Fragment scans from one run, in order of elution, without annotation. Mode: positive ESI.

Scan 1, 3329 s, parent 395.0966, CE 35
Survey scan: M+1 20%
118.9779 4
127.0421 3
146.9519 100
165.0347 6
231.0605 3
291.1743 14
377.1588 14

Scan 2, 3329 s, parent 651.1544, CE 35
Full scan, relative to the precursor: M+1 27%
271.0884 100
403.2048 2
433.1708 4
475.2410 3
519.2055 58
565.1885 6

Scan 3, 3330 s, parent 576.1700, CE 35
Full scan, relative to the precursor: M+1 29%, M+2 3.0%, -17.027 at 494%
359.0952 2
395.0991 100
410.2748 2
557.4836 14
558.5907 42
567.0494 2

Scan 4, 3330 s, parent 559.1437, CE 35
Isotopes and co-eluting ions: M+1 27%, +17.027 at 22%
310.3034 15
367.3502 14
395.1682 26
396.3975 17
429.2545 24
500.3013 15
515.4150 37
528.4130 13
540.4412 60
541.3105 100

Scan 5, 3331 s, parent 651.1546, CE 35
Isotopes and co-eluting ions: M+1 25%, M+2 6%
271.0752 100
403.2921 2
433.1130 5
475.2267 4
519.2015 60
565.1769 6

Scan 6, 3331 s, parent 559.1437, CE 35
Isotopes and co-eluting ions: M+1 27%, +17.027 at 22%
340.9574 36
388.2842 32
496.0862 36
514.3706 45
516.3413 41
523.1661 32
524.5038 40
532.3807 42
541.2936 84
542.3097 100

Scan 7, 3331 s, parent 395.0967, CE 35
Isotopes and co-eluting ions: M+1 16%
119.0265 4
127.0161 3
147.0485 100
165.0852 3
230.9844 4
291.1646 13
377.1039 15

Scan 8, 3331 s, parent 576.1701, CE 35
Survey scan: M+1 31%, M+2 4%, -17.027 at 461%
291.2114 2
299.2695 3
395.1043 100
410.0948 3
557.4026 17
558.5485 46

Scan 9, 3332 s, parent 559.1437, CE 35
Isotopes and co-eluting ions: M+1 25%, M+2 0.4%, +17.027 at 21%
267.2652 21
310.2267 89
385.3123 40
386.2570 56
395.1437 35
414.4536 18
515.4225 41
523.3622 26
540.3210 48
541.3475 100

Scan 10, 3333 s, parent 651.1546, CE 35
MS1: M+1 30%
271.0616 100
403.1876 2
433.2161 6
475.1998 3
519.1491 61
565.1218 5

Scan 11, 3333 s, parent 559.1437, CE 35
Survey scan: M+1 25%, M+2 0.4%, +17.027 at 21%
310.6986 38
397.0484 24
485.1917 34
504.9012 23
515.3216 30
516.3282 40
532.2850 27
533.2523 27
541.4991 89
542.3860 100

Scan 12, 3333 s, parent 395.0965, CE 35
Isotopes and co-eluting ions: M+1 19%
119.0485 5
126.9570 3
146.9488 100
165.0552 6
231.0530 5
291.1781 14
377.2821 13

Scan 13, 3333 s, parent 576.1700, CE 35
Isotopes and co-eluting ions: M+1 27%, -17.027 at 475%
394.9987 100
410.3212 3
411.2585 4
413.3592 4
528.4553 3
530.5852 2
531.7950 4
540.2949 4
557.3343 6
558.5217 59

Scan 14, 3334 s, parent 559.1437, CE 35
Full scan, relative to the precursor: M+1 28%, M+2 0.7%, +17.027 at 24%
291.7247 12
311.3831 13
377.0203 14
386.4214 22
414.2681 27
515.4188 28
518.4492 15
523.3803 24
540.3008 42
541.1640 100

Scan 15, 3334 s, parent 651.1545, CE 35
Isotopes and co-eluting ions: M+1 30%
271.0824 100
433.2391 6
475.1729 4
519.2680 60
565.1199 5

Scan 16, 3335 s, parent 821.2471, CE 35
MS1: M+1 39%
271.0611 84
433.1306 9
475.2250 3
501.2811 3
519.1526 100
555.3540 2
573.3390 9
735.2086 3
803.4017 3

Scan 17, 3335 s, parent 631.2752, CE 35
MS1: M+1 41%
299.1360 3
434.2164 3
464.3597 12
490.3391 2
587.2907 65
595.2994 3
613.2852 100

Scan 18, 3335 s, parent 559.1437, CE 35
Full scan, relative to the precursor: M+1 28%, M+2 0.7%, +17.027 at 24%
311.3476 33
415.0261 38
507.2543 29
515.3707 31
523.4808 37
530.4174 58
532.3035 52
541.4668 100
542.3536 60
550.8810 54

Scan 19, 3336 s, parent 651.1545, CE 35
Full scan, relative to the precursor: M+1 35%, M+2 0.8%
271.1097 100
403.1776 3
433.1738 5
475.2354 3
519.1594 60
565.0853 5

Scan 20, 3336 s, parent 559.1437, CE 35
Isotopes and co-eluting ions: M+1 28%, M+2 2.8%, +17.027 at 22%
310.2842 51
311.2819 21
385.1891 47
386.3748 95
395.0356 34
413.2374 22
414.2906 48
530.3896 16
540.3595 80
541.3660 100

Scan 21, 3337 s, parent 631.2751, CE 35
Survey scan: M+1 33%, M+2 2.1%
299.1051 3
434.2879 3
464.4046 10
490.2781 3
587.2975 64
613.2574 100

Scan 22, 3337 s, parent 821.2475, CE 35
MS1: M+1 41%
271.0667 85
313.0530 2
433.0510 9
475.2614 3
519.1547 100
573.2449 8
803.4277 4

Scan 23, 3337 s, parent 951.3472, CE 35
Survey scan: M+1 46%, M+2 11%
271.0983 38
313.0606 3
349.3088 3
433.1165 5
519.1766 100
520.0599 3
685.3609 7
703.3007 13
932.4952 5
933.4916 8

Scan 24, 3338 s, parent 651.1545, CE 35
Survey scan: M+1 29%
271.1426 100
433.1331 5
475.2186 2
519.1448 57
565.1613 5

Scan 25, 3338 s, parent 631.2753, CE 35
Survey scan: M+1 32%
299.2103 3
434.3499 4
464.3799 11
490.3682 2
587.2681 68
595.2988 2
613.3677 100

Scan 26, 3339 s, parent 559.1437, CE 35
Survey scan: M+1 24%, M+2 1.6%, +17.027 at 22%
292.2669 19
310.2009 100
311.1843 29
386.1661 44
413.9567 33
515.1341 42
523.3097 19
540.6205 66
541.4154 64
549.2433 26

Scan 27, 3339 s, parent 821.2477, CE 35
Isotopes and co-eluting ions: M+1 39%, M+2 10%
271.0739 83
433.1648 10
475.2483 2
519.1907 100
573.2587 8
735.2811 2
803.3691 2

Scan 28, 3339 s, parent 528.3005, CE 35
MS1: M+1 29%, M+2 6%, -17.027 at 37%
216.8401 42
309.2938 25
347.3733 16
378.9290 41
381.2740 16
496.2708 14
497.4609 14
509.5943 38
510.4222 100
512.3320 12

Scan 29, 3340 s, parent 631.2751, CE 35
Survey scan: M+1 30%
299.2566 3
434.3976 2
464.2753 12
490.2430 3
587.2959 61
613.3015 100

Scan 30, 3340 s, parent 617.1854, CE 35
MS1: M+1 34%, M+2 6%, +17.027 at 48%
301.1753 5
452.2979 4
464.1514 8
569.4193 5
571.3559 6
572.4560 12
573.4135 15
581.4366 9
598.4955 41
599.3860 100

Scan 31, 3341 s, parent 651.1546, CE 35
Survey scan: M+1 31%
271.0836 100
403.2708 2
433.2216 5
475.2523 3
519.2131 60
565.0992 5

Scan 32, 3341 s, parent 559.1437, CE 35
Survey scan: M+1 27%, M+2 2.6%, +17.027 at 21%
310.3081 100
311.3502 15
368.2540 15
386.3582 48
394.6508 44
414.1093 68
515.3511 45
523.0634 17
540.4127 84
541.4728 65

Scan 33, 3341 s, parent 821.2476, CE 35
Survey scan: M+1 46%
271.0826 81
433.0375 9
475.2907 3
501.2797 3
519.1329 100
573.2689 7
735.3646 2
803.3251 3

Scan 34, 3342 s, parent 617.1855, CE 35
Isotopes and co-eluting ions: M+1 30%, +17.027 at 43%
452.3181 5
464.3441 9
555.4974 6
571.4667 6
572.5646 14
573.2550 11
581.4099 10
597.3684 4
598.3506 28
599.3385 100

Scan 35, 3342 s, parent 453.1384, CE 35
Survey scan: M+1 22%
146.9527 100
165.0768 7
255.1670 4
271.1245 7
289.0658 4
291.1040 76
309.1412 16
351.0266 8
417.0825 4
435.1470 14

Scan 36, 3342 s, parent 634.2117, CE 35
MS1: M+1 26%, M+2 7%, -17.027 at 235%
313.2527 6
315.1633 7
331.1686 17
453.3165 4
466.3401 5
588.6799 6
589.3225 44
590.2919 7
615.2892 100
616.3118 21

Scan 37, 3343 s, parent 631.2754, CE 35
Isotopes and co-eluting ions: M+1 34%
299.1936 4
434.3933 4
464.3057 13
490.2838 3
508.2418 2
587.3115 66
595.3727 3
613.3640 100

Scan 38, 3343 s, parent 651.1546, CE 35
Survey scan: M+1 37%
271.0536 100
433.1082 5
475.2210 4
519.1510 60
565.1098 5

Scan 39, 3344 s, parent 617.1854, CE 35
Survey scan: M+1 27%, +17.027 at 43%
452.7823 5
464.4373 6
469.4626 6
555.4311 5
572.4368 20
573.5342 9
580.5153 9
581.3664 12
598.4778 42
599.3685 100

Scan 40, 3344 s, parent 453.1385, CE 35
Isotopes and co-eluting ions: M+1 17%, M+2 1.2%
146.9824 100
165.0280 6
255.1526 4
271.1733 5
288.9202 6
291.1006 82
309.0695 20
351.1225 7
417.1479 5
435.2519 13

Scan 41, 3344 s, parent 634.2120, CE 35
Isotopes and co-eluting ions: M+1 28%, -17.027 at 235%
313.1683 9
315.2181 10
331.2481 21
332.2922 5
452.8386 11
466.3642 5
588.4817 8
589.3271 49
615.2879 100
616.3519 23

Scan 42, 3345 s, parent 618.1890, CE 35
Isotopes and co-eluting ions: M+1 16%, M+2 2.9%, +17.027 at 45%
299.1838 10
453.2615 27
464.1667 17
471.3038 71
489.2713 29
573.4912 11
581.4334 13
582.5527 8
599.3141 100
600.4778 44

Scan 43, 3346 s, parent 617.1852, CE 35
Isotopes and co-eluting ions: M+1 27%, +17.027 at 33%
301.1191 9
464.4323 8
571.4144 14
572.4053 18
573.2812 18
580.6846 12
581.4831 7
588.2478 8
598.3790 37
599.4236 100

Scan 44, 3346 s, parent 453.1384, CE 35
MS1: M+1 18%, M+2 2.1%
146.9751 100
165.0300 9
187.0794 4
254.9686 4
271.1517 8
289.1030 5
291.1779 89
309.1138 17
351.0894 8
435.0768 17

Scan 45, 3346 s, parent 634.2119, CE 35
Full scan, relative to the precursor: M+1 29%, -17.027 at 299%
313.2191 19
315.1649 13
331.2452 47
452.0916 12
453.1085 56
588.6581 9
589.2844 44
590.4124 10
615.2583 100
616.3400 47

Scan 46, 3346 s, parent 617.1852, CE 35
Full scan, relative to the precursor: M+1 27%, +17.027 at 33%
299.2579 12
453.2401 34
464.2124 10
471.3292 93
489.3225 30
573.3568 17
574.3199 13
581.2368 17
599.3182 100
600.4553 62

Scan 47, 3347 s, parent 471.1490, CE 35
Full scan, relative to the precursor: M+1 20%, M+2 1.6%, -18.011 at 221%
270.8909 9
289.0303 8
291.1814 5
306.9975 5
416.9345 3
435.0339 8
452.5142 26
453.1230 100

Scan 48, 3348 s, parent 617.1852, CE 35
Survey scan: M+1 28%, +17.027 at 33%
368.3140 15
450.2315 18
454.3167 25
542.7993 15
544.4714 29
547.1364 17
584.3394 19
589.5519 16
598.7267 42
599.4321 100

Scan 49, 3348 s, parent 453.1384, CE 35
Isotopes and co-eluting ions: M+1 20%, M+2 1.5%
147.0129 100
165.0178 8
255.1589 4
271.1119 10
289.0051 5
291.1703 86
309.1191 17
351.1827 7
417.2628 4
435.0294 19

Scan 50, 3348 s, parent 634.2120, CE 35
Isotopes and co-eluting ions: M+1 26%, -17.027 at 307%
269.2271 9
291.1458 7
313.2403 18
315.2550 19
331.1910 49
332.1650 8
452.9100 64
589.4175 32
615.3426 100
616.4489 46

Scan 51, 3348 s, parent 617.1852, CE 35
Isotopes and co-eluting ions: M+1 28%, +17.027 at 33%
299.3190 10
308.1641 7
452.8777 25
471.3888 74
489.3339 22
572.2299 9
573.3624 8
584.6642 8
599.3231 100
600.4433 66

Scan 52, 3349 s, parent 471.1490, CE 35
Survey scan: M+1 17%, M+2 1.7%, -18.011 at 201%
270.9650 9
289.1261 6
291.2062 3
307.1067 3
416.8737 2
435.0118 6
452.4187 17
453.1127 100

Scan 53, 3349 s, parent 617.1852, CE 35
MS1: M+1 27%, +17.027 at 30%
309.3087 26
390.2703 16
408.1931 15
416.3333 15
443.3580 17
482.4464 21
559.9930 16
572.3444 35
598.5731 64
599.4900 100

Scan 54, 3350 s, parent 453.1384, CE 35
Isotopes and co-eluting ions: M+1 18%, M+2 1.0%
146.9680 100
164.9981 7
255.0451 4
271.0639 8
289.0209 8
291.0894 76
309.0563 18
351.1754 5
417.1854 4
435.0378 19

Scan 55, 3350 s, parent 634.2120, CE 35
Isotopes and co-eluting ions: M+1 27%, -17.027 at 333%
269.1949 21
270.3069 14
313.1887 54
315.2300 30
331.1450 82
332.2487 18
452.4990 17
453.1268 39
615.3460 100
616.4610 52

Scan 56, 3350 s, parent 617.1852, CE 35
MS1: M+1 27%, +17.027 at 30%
386.3356 8
437.2958 15
453.4404 18
471.3011 100
489.2842 14
558.3690 11
573.2028 8
581.3665 9
599.3599 77
600.3852 47

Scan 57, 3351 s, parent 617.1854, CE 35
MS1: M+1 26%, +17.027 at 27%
462.2183 24
480.4331 17
540.5630 13
557.5960 37
580.1716 14
588.1984 18
589.5971 23
598.7370 100
599.4626 81
601.1989 14

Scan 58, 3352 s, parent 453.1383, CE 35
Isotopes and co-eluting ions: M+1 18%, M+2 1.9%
146.9692 100
165.0393 7
187.0255 4
271.0914 7
288.9995 6
291.1755 80
309.1214 18
351.1665 8
417.1903 4
434.9612 15

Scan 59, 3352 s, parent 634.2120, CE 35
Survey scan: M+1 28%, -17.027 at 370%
269.2186 22
313.1650 55
315.1778 49
331.1847 100
332.1463 21
452.3355 20
453.1047 41
589.4150 16
615.2679 88
616.4594 53

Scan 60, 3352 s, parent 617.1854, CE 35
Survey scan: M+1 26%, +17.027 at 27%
436.4346 32
446.2562 20
455.3264 26
462.5232 18
471.2805 93
558.3300 19
559.4202 19
571.6295 21
599.4457 37
600.5272 100

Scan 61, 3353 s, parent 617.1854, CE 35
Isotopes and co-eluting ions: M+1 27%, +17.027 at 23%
288.3101 20
327.2727 20
436.5299 21
449.7490 34
553.3029 25
558.5709 32
573.3881 23
580.5515 38
598.3606 100
599.3958 46

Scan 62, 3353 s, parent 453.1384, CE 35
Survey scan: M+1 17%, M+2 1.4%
146.9665 100
164.9725 6
231.0606 4
255.0116 4
271.0729 7
289.0130 4
291.0899 78
309.0889 17
351.1829 8
435.1316 14

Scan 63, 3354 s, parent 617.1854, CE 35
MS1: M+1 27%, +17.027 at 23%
369.3632 17
376.2477 14
437.8293 14
450.3476 16
454.1611 18
471.3580 22
573.6613 11
581.4493 29
599.4376 29
600.3425 100

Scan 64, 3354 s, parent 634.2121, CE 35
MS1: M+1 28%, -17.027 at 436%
269.1477 23
287.1573 8
313.2379 45
315.3068 35
331.1382 99
452.3341 8
453.1387 24
589.2846 12
615.2441 100
616.3942 36

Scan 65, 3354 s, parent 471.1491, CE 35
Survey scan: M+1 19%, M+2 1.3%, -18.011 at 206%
271.0234 7
289.0490 8
291.0542 3
306.8894 3
417.1106 2
435.1196 5
452.9951 100

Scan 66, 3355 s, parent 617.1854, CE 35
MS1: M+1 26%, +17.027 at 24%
285.1228 25
345.1948 34
373.3766 37
452.9988 23
467.1248 26
469.3325 31
534.1501 42
562.2935 24
598.8972 100
599.6938 26

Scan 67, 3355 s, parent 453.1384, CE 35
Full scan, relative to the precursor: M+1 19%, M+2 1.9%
147.0142 100
165.0496 8
231.1180 3
255.1371 5
271.1163 7
288.9019 7
291.1205 81
309.0852 20
351.1729 8
435.0109 15

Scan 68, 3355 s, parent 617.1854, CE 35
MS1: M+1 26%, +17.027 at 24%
401.2141 28
426.1179 34
437.3226 39
471.4050 26
573.5767 27
574.4254 41
582.4557 47
590.6675 34
599.4578 29
600.3044 100

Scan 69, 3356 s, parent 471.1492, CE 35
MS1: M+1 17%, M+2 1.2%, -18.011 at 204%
270.9595 7
289.0397 7
291.1135 4
307.0488 4
434.8700 6
452.9693 100

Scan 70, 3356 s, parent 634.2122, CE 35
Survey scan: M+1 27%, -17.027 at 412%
267.2229 7
287.2886 7
313.1024 28
314.2363 6
315.2286 19
331.2270 100
332.1449 23
453.1130 15
615.2632 49
616.3080 31

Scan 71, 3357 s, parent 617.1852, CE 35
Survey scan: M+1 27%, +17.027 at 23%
309.8636 23
335.7635 16
453.2054 62
543.4960 31
573.5657 21
582.9615 27
588.4431 16
598.3984 77
599.3542 100
617.1879 28

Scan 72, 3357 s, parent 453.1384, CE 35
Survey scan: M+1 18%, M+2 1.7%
146.9685 100
165.0748 8
231.1664 4
255.1328 4
271.1204 7
289.1206 5
291.1015 79
309.1302 20
351.2049 9
434.9761 15

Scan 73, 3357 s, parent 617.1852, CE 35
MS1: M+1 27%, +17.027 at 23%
276.2920 40
288.2035 68
437.3339 77
454.1587 46
544.4396 97
545.2987 67
573.3553 34
576.4129 29
599.3580 100
600.4262 59

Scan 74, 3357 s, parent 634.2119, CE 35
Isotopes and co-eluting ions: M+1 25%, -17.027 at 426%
269.0987 19
287.3318 8
295.1238 8
301.0457 9
313.1463 38
315.3036 29
331.1191 100
453.0971 20
615.3223 93
616.4363 23

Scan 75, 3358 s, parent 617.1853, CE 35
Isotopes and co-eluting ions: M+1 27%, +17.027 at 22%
184.0215 23
331.0357 26
407.1733 23
452.9658 80
462.3361 23
492.5385 93
524.5812 22
587.6246 21
598.2866 100
599.2350 90

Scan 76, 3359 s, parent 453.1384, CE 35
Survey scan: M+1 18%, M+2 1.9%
146.9458 100
164.9646 8
231.1536 3
255.1261 5
271.0331 8
288.8831 7
291.1583 85
309.1194 20
351.1490 8
434.9822 16

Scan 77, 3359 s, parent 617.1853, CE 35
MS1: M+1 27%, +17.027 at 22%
270.3112 36
310.2765 35
327.3381 43
471.2033 36
572.1071 35
573.6441 64
581.3019 45
582.4407 44
599.5695 82
600.4638 100

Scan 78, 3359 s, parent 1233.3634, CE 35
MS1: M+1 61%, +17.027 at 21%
1200.5146 100

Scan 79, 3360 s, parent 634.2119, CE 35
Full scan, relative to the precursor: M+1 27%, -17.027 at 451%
269.1885 22
270.1246 9
282.9961 9
287.2512 18
313.3105 54
315.3054 40
331.1711 94
332.0892 12
615.2468 100
616.3576 35

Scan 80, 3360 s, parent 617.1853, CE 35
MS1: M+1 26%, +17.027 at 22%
348.8531 11
369.0602 12
409.2956 21
424.5046 21
452.9446 100
472.9101 23
509.5944 19
589.6902 12
598.3098 44
599.4351 43

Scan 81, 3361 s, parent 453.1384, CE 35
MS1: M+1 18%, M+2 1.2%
147.0520 100
165.0516 7
231.0619 5
255.0851 4
270.9767 9
289.0234 8
291.1171 89
309.1562 21
351.1868 7
435.0326 16

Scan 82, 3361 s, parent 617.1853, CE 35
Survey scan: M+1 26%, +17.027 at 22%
206.8961 29
311.1678 50
313.0362 35
434.0718 28
436.7903 33
487.2736 24
573.4362 43
589.5127 22
599.4371 97
600.4546 100

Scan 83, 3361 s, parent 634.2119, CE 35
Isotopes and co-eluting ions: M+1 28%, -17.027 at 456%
224.1763 15
251.9215 15
313.1832 36
314.3219 18
315.2393 35
331.1727 100
332.3826 16
585.5334 10
615.4243 37
616.4370 38

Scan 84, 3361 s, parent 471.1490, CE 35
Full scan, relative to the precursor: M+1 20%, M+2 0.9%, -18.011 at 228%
163.0154 2
270.9682 7
288.9397 11
291.1617 3
306.9542 5
434.8504 9
452.2992 13
453.1153 100

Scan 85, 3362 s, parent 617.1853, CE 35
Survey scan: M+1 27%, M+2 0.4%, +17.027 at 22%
348.8629 42
408.0464 22
435.0782 21
452.9725 100
531.4200 32
562.3600 24
571.3458 23
589.4089 20
598.4781 63
599.4274 45

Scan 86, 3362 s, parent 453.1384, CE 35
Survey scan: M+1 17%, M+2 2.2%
146.9988 100
165.0258 7
231.1193 4
255.1193 4
271.0209 8
288.9226 5
291.1345 85
309.1000 20
351.1898 6
435.0277 14

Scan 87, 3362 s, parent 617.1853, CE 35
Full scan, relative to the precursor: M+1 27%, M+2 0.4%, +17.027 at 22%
301.3033 24
432.5068 34
445.8718 28
454.1227 100
471.2587 23
503.0892 27
510.1652 40
581.2299 43
599.2603 71
600.3147 70

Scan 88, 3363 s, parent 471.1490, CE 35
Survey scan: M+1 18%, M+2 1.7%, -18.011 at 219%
270.9543 9
289.0434 11
291.1403 3
306.9651 4
434.3420 4
435.1658 6
452.5191 34
453.1809 100

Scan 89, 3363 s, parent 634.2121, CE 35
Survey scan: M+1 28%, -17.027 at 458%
269.1442 16
287.2746 14
313.2380 50
315.1390 43
331.3185 100
411.0506 16
572.5275 10
585.4296 14
601.2935 11
615.4354 84

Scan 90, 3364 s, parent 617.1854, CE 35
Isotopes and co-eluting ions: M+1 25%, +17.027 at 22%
281.1373 22
435.2565 61
436.4088 22
438.4880 28
452.0580 69
452.9909 63
466.5245 28
507.2283 23
584.1716 41
599.3810 100

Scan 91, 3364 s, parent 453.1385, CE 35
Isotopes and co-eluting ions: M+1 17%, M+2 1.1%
146.9370 100
165.0456 6
231.1393 5
254.9881 6
270.9721 8
289.1668 4
291.0957 76
309.0990 20
351.1573 8
435.0458 16

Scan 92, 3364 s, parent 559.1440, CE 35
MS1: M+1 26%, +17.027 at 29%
209.1025 26
253.1960 14
346.1216 15
355.0581 12
358.9390 16
396.4800 72
513.3725 21
531.3623 16
541.3784 100

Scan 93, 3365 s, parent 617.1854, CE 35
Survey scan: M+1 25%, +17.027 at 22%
270.9525 36
336.1476 41
462.8597 43
529.5786 43
544.5550 35
563.6036 37
581.2839 100
583.4783 48
589.4428 35
599.5038 100

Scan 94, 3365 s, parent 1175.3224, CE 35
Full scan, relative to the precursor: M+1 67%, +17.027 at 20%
349.1591 17
499.8083 18
759.3752 51
920.7325 19
1010.6688 100
1089.8342 29
1111.6313 26
1156.8761 45

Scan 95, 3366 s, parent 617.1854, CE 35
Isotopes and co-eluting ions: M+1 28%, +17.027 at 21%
348.8763 32
434.4390 25
435.2181 32
442.4163 19
443.6888 28
452.2524 21
453.0244 100
531.3143 23
544.2335 33
599.2275 53

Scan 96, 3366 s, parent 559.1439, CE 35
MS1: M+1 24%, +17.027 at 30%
226.1559 43
277.2900 37
292.0509 33
293.1192 33
355.8145 27
394.6683 44
522.3210 51
523.1323 52
530.5057 67
540.3114 100

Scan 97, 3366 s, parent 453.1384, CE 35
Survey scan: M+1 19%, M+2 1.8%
146.9814 100
164.9941 6
255.1147 4
271.1019 6
289.0471 5
291.1132 74
309.1204 17
351.1138 5
417.2165 5
435.1359 13

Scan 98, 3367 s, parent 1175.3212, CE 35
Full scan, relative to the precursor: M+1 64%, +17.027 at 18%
557.0464 58
597.0481 91
614.8719 100
616.5168 90
760.7334 36
862.3940 76
930.5697 41
931.7368 69
952.0303 38
1012.6108 39

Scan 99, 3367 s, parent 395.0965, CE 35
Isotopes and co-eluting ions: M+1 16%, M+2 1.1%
118.9544 4
127.0571 3
146.9783 100
165.0374 6
231.0449 6
291.1661 13
377.1057 13

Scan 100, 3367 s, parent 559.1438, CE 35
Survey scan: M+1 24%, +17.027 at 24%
246.8528 23
249.2511 36
386.3568 46
395.3138 30
433.3982 51
435.7996 34
498.1415 14
522.5692 18
540.1701 58
541.2767 100

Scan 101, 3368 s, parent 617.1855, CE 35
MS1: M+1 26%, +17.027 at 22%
305.0937 57
319.1871 56
348.9781 60
390.9797 29
434.8931 45
453.2415 100
530.9163 29
549.3065 30
584.9677 39
599.5343 83

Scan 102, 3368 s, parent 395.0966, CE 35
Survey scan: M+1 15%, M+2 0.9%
119.0373 5
127.0008 3
146.9485 100
164.9556 5
231.0471 8
291.0925 13
377.2069 13

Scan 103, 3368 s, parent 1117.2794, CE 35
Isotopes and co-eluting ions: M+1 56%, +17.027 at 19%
339.1440 37
364.2720 60
394.4046 43
617.2938 78
860.8822 74
862.2400 73
919.1647 50
936.7748 100
1054.2776 68
1085.5768 44

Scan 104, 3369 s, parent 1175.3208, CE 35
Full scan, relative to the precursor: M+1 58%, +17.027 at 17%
397.2303 23
517.4574 33
596.9254 25
1010.6803 100

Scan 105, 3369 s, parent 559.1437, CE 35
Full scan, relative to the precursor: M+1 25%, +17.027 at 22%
291.0385 27
293.0198 7
379.3441 15
395.2278 31
437.3470 26
455.3587 11
522.7048 7
541.3472 100

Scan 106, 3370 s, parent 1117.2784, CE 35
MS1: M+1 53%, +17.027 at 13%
953.7179 70
1044.5579 100

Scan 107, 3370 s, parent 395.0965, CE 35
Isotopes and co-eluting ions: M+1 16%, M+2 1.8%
119.0241 4
126.9373 3
146.9347 100
165.0822 5
231.0843 8
291.1774 12
377.1789 14

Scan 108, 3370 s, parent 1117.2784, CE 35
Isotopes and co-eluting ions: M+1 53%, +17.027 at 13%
374.2583 25
616.9075 100
618.3375 35
650.2051 71
846.5118 50

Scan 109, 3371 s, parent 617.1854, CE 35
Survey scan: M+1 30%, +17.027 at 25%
319.0776 9
348.9428 14
434.9786 41
451.4984 30
452.9692 100
521.6313 7
530.9473 7
572.7872 11
580.9529 15
598.3754 38

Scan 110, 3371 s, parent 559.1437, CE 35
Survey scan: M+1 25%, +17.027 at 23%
281.0280 10
289.2680 16
308.1550 23
392.9089 7
396.3127 14
455.3242 14
523.2243 18
524.4471 13
541.1511 100
541.7694 12

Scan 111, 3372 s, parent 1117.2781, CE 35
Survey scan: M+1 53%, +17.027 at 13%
409.5647 100

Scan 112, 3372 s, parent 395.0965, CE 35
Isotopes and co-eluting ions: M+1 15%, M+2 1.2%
119.0770 4
126.9371 3
146.9492 100
165.0714 5
231.1211 7
291.1820 10
377.1916 13

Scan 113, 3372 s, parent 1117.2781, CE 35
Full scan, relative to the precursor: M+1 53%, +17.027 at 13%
349.1918 22
569.2391 52
617.2832 36
685.4624 100
869.9763 61
1046.5242 83

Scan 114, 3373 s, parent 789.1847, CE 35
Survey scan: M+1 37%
377.1194 15
395.2028 100
425.1140 12
541.2452 18
607.1136 24
625.2436 13
685.1846 18
727.2756 28
753.1707 39
771.2375 24

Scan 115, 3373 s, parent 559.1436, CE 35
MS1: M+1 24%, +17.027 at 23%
187.1511 34
231.0551 58
350.3168 21
394.8192 84
487.1070 17
497.1885 24
524.4385 37
540.8190 67
541.5168 100
544.4644 68

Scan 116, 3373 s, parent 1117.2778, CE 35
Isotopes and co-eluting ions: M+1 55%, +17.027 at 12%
555.5713 38
1095.0292 100

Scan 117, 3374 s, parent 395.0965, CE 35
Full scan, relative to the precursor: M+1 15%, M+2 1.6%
118.9334 4
126.9751 3
146.9562 100
165.0199 4
231.1152 7
291.1118 11
377.1263 12

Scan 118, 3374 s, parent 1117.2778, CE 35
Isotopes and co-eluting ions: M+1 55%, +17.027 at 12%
378.8983 22
600.0984 11
617.4365 100
618.3002 89
971.2653 17
995.6469 30
1073.6343 45

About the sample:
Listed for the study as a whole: Petroselinum crispum, blank sample
Acquired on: LTQ-FT (Thermo Fisher Scientific)
Run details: treatment: cultivation shelf grown; organism: Petroselinum crispum; cultivar: Paramount
Data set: LC-MS analysis of parsley
Repository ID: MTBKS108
